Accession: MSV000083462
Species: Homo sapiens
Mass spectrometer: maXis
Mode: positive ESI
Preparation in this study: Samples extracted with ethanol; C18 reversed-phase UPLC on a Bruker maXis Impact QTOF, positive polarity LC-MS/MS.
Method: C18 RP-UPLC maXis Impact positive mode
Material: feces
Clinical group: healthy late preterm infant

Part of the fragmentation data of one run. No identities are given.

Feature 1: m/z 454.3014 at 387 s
M/Z: 155.0128 282.2854 283.2886 313.2802 314.2824
Intensity: 5 15 5 100 22

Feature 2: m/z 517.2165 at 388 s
M/Z: 105.0359 149.0629 150.0658 193.0899 233.0831 285.0704 345.2032
Intensity: 14 100 13 10 7 5 4

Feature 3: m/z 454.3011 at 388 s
M/Z: 155.0131 282.2845 313.2801 314.2833
Intensity: 5 15 100 20

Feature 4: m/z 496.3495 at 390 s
M/Z: 86.0991 104.1095 125.0028 184.0771 185.0799 313.2798 478.3379 496.3494
Intensity: 5 24 7 100 7 5 5 18

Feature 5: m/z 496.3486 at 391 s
M/Z: 86.0990 104.1094 125.0030 184.0769 185.0799 496.3488
Intensity: 6 23 8 100 7 15

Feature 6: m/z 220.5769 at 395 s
M/Z: 77.0411 95.0516 105.0365 149.0147 150.9861 160.9940 168.9985 179.0049 197.0160 198.0190 215.0264
Intensity: 12 12 63 5 12 20 7 46 42 5 100

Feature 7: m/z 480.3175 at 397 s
M/Z: 135.1234 163.0780 215.0293 265.2550 308.3018 309.3004 339.2960 340.2985 407.0676 409.0580
Intensity: 6 5 5 5 14 4 100 19 6 6

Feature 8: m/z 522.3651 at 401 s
M/Z: 86.0992 104.1098 125.0031 184.0770 339.2956 522.3661
Intensity: 5 24 7 100 5 20

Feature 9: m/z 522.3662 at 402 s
M/Z: 86.1001 104.1094 125.0031 184.0774 185.0795 339.3002 522.3665
Intensity: 5 19 5 100 5 4 24

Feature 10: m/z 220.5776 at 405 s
M/Z: 77.0403 95.0516 105.0367 117.0027 150.9871 160.9959 168.9981 179.0053 197.0166 198.0183 199.0451 215.0273 216.0314
Intensity: 8 12 80 4 23 11 12 40 57 5 4 100 4

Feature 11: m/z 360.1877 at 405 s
M/Z: 105.0361 106.0393 163.0791 164.0825 179.0067 197.0166 215.0271
Intensity: 100 6 98 7 4 7 12

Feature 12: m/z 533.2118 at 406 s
M/Z: 105.0361 106.0400 163.0788 164.0813 179.0042 197.0148 215.0271 301.1159 359.0872 362.1348 363.1377 381.1104 382.1119 399.1188 400.1222 503.1476 504.1506 505.1536 521.1591 522.1633
Intensity: 100 13 94 11 6 9 12 32 4 72 9 13 4 47 12 80 24 5 24 8

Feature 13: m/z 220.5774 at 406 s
M/Z: 77.0402 95.0518 105.0367 106.0388 117.0059 150.9868 160.9930 168.9998 179.0060 197.0175 212.9916 215.0268 216.0346
Intensity: 11 27 79 10 4 23 10 18 38 70 7 100 8

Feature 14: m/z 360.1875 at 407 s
M/Z: 105.0361 106.0398 163.0790 164.0825 197.0170 215.0273
Intensity: 93 6 100 8 7 11

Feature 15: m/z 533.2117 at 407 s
M/Z: 105.0364 106.0382 149.0625 163.0789 164.0827 179.0057 197.0170 215.0276 261.0838 301.1156 313.1053 319.0558 362.1354 363.1358 381.1093 399.1176 400.1245 503.1473 504.1537 505.1575 521.1600 522.1638
Intensity: 100 5 11 95 12 6 7 14 4 34 4 4 81 12 13 54 9 94 22 7 26 9

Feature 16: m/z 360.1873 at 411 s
M/Z: 105.0359 106.0395 163.0791 164.0832
Intensity: 100 7 99 11

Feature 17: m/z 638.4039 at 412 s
M/Z: 89.0626 121.0668 124.0831 133.0889 144.0805 165.0930 166.0925 177.1163 210.1228 247.2120 319.2012 337.1107 337.2108 338.1128 338.2153 355.2234 356.2249 365.1444 373.2326 407.2113 451.2415 495.2714
Intensity: 19 17 11 32 15 13 22 23 11 16 18 30 100 11 17 52 10 15 10 24 17 13

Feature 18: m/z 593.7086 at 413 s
M/Z: 85.1035 89.0623 121.0684 124.0795 133.0886 144.0805 147.0832 166.0948 177.1159 188.1057 210.1239 218.1216 221.1449 232.1337 247.2093 291.2348 363.1847 407.2135 408.2129 451.2370 495.2686 539.2881
Intensity: 22 73 55 17 100 48 39 29 95 25 15 16 23 18 59 34 27 72 23 75 41 15

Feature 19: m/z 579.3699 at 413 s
M/Z: 85.1029 89.0622 121.0676 124.0821 131.0708 133.0888 144.0803 149.0657 165.0961 166.0932 177.1189 218.1035 221.1450 247.2132 291.2404 337.1098 365.1416 366.1467 407.2113 451.2422 495.2670 569.3219
Intensity: 19 55 35 19 12 100 29 12 16 23 34 13 13 42 28 12 24 14 34 57 27 14

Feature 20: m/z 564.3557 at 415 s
M/Z: 89.0619 121.0680 133.0889 144.0810 165.0956 166.0925 177.1168 199.0991 221.1455 247.2112 251.0864 291.2418 363.1838 407.2106 451.2403 495.2672 496.2698 561.4045 561.4975 562.4135 562.5063
Intensity: 58 61 100 29 21 29 81 17 19 55 30 25 16 51 53 22 18 86 22 40 16

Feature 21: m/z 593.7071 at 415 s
M/Z: 89.0622 102.0696 121.0679 124.0853 133.0887 144.0811 147.0412 147.0809 165.0947 166.0923 177.1147 199.0967 203.1229 207.0560 210.1238 221.1446 247.2106 291.2347 407.2096 451.2404 495.2653 539.2939
Intensity: 69 24 81 25 100 60 18 24 27 52 36 22 22 29 18 18 59 30 65 43 27 23

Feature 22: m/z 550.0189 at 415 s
M/Z: 89.0627 93.0726 102.0694 119.0520 121.0660 124.0832 133.0892 144.0791 165.0952 177.1164 247.2097 277.1057 291.2390 337.1100 337.2140 338.1133 338.2191 355.2235 407.2105 451.2299 495.2675 539.2937
Intensity: 50 15 15 14 26 15 100 21 17 39 65 17 38 89 43 27 16 15 41 28 30 16

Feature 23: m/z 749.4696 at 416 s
M/Z: 89.0629 121.0671 124.0841 133.0894 144.0808 165.0939 166.0934 177.1172 188.1073 210.1209 221.1450 247.2123 248.2151 291.2386 292.2401 407.2134 451.2384 495.2657 746.4570 746.9678 747.4783 749.4658
Intensity: 6 2 2 13 5 3 4 8 3 2 3 9 2 7 2 3 3 3 5 6 4 100

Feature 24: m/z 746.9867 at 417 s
M/Z: 87.0467 89.0624 117.0947 121.0689 133.0888 144.0810 146.0979 147.0851 155.1043 165.0944 166.0940 175.1008 177.1171 188.1080 210.1221 221.1442 247.2121 248.2144 291.2387 292.2403 407.2129 451.2404
Intensity: 10 49 14 22 100 31 10 18 14 16 32 13 55 20 15 12 74 14 60 12 25 20

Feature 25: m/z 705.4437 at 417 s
M/Z: 89.0613 121.0674 133.0896 144.0797 147.0845 165.0955 166.0947 177.1155 188.1069 247.2122 291.2377 365.1440 366.1478 407.0663 407.2137 451.2425 495.2650 702.4280 702.9341 703.4371 705.4380
Intensity: 4 2 11 5 2 3 3 6 2 6 5 42 5 2 3 4 2 7 6 3 100

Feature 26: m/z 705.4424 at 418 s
M/Z: 89.0623 121.0680 133.0892 144.0805 147.0835 165.0959 166.0957 177.1164 188.1090 210.1244 247.2121 291.2386 365.1443 366.1467 407.0667 407.2143 451.2392 495.2672 702.4340 702.9316 703.4338 705.4393
Intensity: 5 3 9 5 2 2 4 5 2 2 6 4 39 7 3 3 4 2 7 8 4 100

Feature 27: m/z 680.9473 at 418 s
M/Z: 89.0628 133.0895 177.1182 247.2113 291.2381 337.1129 338.1178 365.1446 366.1479
Intensity: 4 9 5 7 6 44 8 100 21

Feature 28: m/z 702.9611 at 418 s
M/Z: 89.0630 102.0687 121.0675 133.0898 144.0816 147.0831 149.0997 165.0958 166.0955 177.1178 188.1083 247.2132 273.2270 291.2370 363.1874 365.1442 366.1509 407.0683 407.2116 408.0685 451.2443 452.2478
Intensity: 21 8 13 49 22 7 8 17 13 29 9 31 6 23 7 100 10 18 17 6 11 7

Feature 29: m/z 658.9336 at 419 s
M/Z: 85.1042 89.0628 102.0694 121.0679 133.0894 144.0812 147.0844 149.1001 165.0963 166.0960 175.1003 177.1163 188.1071 221.1431 247.2116 248.2139 254.1526 291.2379 365.1459 407.2131 451.2430 495.2682
Intensity: 16 70 12 37 100 43 18 16 25 43 13 59 17 23 69 15 12 52 31 27 30 22

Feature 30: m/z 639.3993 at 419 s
M/Z: 85.1048 89.0625 121.0666 133.0894 144.0799 165.0967 166.0938 177.1171 188.1086 210.1181 247.2119 248.2132 291.2386 365.1422 407.2139 451.2376 495.2675 636.3883 636.8886 637.3846 637.8916 639.3967
Intensity: 1 5 3 9 5 3 3 5 1 1 7 2 3 2 4 5 2 12 6 3 2 100

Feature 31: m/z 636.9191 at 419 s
M/Z: 73.0313 87.0475 89.0621 121.0689 124.0842 133.0886 144.0802 165.0958 166.0943 177.1159 188.1074 221.1430 247.2117 289.1949 291.2395 337.1148 338.1159 363.1869 407.2144 451.2398 495.2624 633.4250
Intensity: 12 12 65 37 20 100 34 30 30 38 31 15 74 12 46 44 12 19 34 32 25 15

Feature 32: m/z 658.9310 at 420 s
M/Z: 87.0470 89.0633 121.0687 133.0891 134.0938 144.0813 147.0860 149.1003 165.0966 166.0913 177.1170 209.1215 210.1233 232.1400 247.2114 291.2359 365.1407 407.2129 451.2450 495.2664 539.2906 657.3880
Intensity: 19 72 51 100 13 37 19 14 18 31 85 18 16 13 65 42 41 40 30 35 17 18

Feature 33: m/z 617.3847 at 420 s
M/Z: 89.0622 121.0673 133.0882 144.0810 177.1160 247.2116 291.2383 337.1120 393.9795 407.2128 413.9855 415.9827 451.2383 476.0053 477.9988 495.2684 540.0182 558.0240 614.3749 614.8752 615.3746 617.3837
Intensity: 6 2 8 5 3 6 2 5 3 2 3 3 2 5 8 2 19 4 12 12 5 100

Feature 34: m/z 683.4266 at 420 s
M/Z: 89.0620 121.0676 133.0877 144.0817 177.1184 188.1079 221.1418 247.2120 291.2390 337.1109 338.1151 339.1163 363.1856 365.1448 366.1473 367.1514 407.2123 495.2697 680.4165 680.9250 681.4255 683.4240
Intensity: 5 4 9 3 8 3 3 7 4 23 20 5 3 52 57 8 3 3 9 5 4 100

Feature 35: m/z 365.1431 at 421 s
M/Z: 86.0982 105.0358 149.0257 215.0242 243.1012 285.0743 365.1418
Intensity: 13 6 4 9 7 4 100

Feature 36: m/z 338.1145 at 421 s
M/Z: 105.0365 197.0177 213.0835 215.0284 338.1157
Intensity: 15 18 13 16 100

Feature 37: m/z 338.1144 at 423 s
M/Z: 105.0354 149.0623 215.0247 338.1146
Intensity: 13 18 14 100

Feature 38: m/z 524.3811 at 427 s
M/Z: 104.1092 125.0028 184.0774 185.0793 506.3706 524.3806
Intensity: 22 5 100 5 4 21

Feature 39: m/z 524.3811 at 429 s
M/Z: 86.0987 104.1094 125.0022 184.0769 185.0809 341.3120 524.3823
Intensity: 5 25 6 100 5 5 19

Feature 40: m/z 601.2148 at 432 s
M/Z: 133.0877 143.1114 163.0791 177.1153 199.1716 233.0832 234.0863 261.1126 265.2599 266.2618 283.2677 284.2724 335.1964 365.1441 381.1010 382.1052 407.0614 410.1385 421.1296 479.1747 480.1819 601.2157
Intensity: 2 1 1 1 1 17 3 3 3 1 5 1 1 3 20 5 1 1 1 12 4 100

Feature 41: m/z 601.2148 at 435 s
M/Z: 89.0624 133.0881 149.0639 163.0806 177.1174 233.0828 234.0888 243.1067 261.1130 317.1850 335.1965 365.1415 381.0367 381.1008 382.1064 391.2175 407.0684 409.0615 479.1747 480.1821 599.3698 601.2150
Intensity: 5 3 2 2 1 27 3 2 2 4 4 5 1 29 5 2 4 2 13 2 2 100

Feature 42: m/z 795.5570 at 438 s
M/Z: 133.0882 447.0037 792.6148 795.5566
Intensity: 2 1 1 100

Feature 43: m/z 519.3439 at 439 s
M/Z: 89.0613 133.0885 144.0790 177.1166 184.0751 221.1417 285.0672 317.1860 333.1960 334.2144 335.1949 391.2202 494.3212 516.3286 516.8294 517.3414 517.3794 519.3430
Intensity: 4 6 5 4 3 4 4 9 3 3 11 3 3 17 4 8 32 100

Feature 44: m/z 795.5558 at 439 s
M/Z: 335.1931 795.5588
Intensity: 1 100

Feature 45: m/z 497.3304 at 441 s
M/Z: 89.0629 103.0405 131.0731 133.0890 149.0637 333.1965 335.1971 494.3221 494.8225 495.3297 497.3299
Intensity: 7 6 4 11 4 4 6 18 12 9 100

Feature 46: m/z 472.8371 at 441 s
M/Z: 89.0628 105.0359 133.0893 177.1148 251.0822 365.1505
Intensity: 52 57 100 54 51 40

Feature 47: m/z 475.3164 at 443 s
M/Z: 133.0894 215.0287 472.3104 472.8008 473.3530 475.3169
Intensity: 5 4 19 9 100 48

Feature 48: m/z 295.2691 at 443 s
M/Z: 81.0721 95.0899 107.0878 109.0684 109.1038 125.0622 135.0850 135.1218 161.0685 179.0059 189.0493 197.0172 207.0585 215.0263 237.1932 239.2036 240.2106 251.0933 251.2022 265.2214 277.1005 295.2690
Intensity: 2 3 3 3 2 3 2 3 2 3 2 4 2 5 4 24 4 3 2 13 2 100

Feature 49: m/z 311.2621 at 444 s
M/Z: 105.0364 149.0629 179.0044 215.0217 311.2590
Intensity: 48 100 5 5 13

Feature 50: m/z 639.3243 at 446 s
M/Z: 325.2047 326.2070 337.1110 338.1148
Intensity: 100 16 71 15

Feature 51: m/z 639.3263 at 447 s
M/Z: 325.2047 326.2078 337.1110 338.1152
Intensity: 100 17 77 16

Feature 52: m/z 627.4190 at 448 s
M/Z: 325.2056 326.2085 337.1088 624.0437
Intensity: 100 17 10 11

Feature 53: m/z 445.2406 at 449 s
M/Z: 177.0327 179.0718 259.0398 287.1065 315.1024 333.1132 343.1705 371.1652 389.1770 390.1793 443.3419 445.2408
Intensity: 4 22 18 4 20 13 5 5 28 5 100 65

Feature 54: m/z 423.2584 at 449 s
M/Z: 134.9869 152.9979 162.9827 180.9933 181.9979 199.0040 237.0568
Intensity: 11 43 36 100 4 15 5

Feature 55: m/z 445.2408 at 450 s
M/Z: 179.0718 259.0395 315.1026 333.1137 389.1776 443.3427 445.2404
Intensity: 8 6 8 5 9 100 24

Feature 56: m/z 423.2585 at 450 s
M/Z: 134.9856 152.9980 162.9826 180.9930 199.0044
Intensity: 9 45 33 100 14

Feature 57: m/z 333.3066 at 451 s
M/Z: 105.0355 149.0625 150.0656 215.0268
Intensity: 25 100 10 5

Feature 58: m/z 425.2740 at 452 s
M/Z: 134.9869 152.9971 162.9819 180.9934 181.9972 199.0048 237.0609 337.2143 425.2737
Intensity: 12 46 37 88 5 15 5 4 100

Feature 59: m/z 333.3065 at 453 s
M/Z: 105.0357 149.0628 150.0661
Intensity: 25 100 8

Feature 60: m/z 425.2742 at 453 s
M/Z: 121.0685 134.9886 152.9987 162.9835 180.9935 181.9979 199.0042 237.0575 425.2741
Intensity: 7 6 37 22 59 4 8 2 100

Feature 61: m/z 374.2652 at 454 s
M/Z: 67.0574 81.0714 95.0881 109.1028 112.0313 123.1196 131.0042 149.0151 149.0640 161.1350 167.0259 175.1526 197.1232 206.1292 223.0535 263.2418 319.2013 337.2108 338.2154 339.2106 355.2219 356.2239
Intensity: 4 7 11 5 19 9 48 67 4 4 27 6 7 8 16 13 18 100 23 4 14 6

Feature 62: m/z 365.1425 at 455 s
M/Z: 105.0371 163.0811 197.0192 215.0264 243.1038 285.0641 321.2343 337.2132 365.1430
Intensity: 11 4 6 4 8 6 8 5 100

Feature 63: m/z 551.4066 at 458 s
M/Z: 109.1027 131.0042 149.0150 167.0258 197.1242 206.1288 243.1480 263.2415 319.2000 337.2114 337.2806 338.2143 355.2205 374.2650 374.7669 375.2679 393.2377
Intensity: 5 13 21 12 29 26 17 9 12 74 7 13 9 100 54 13 6
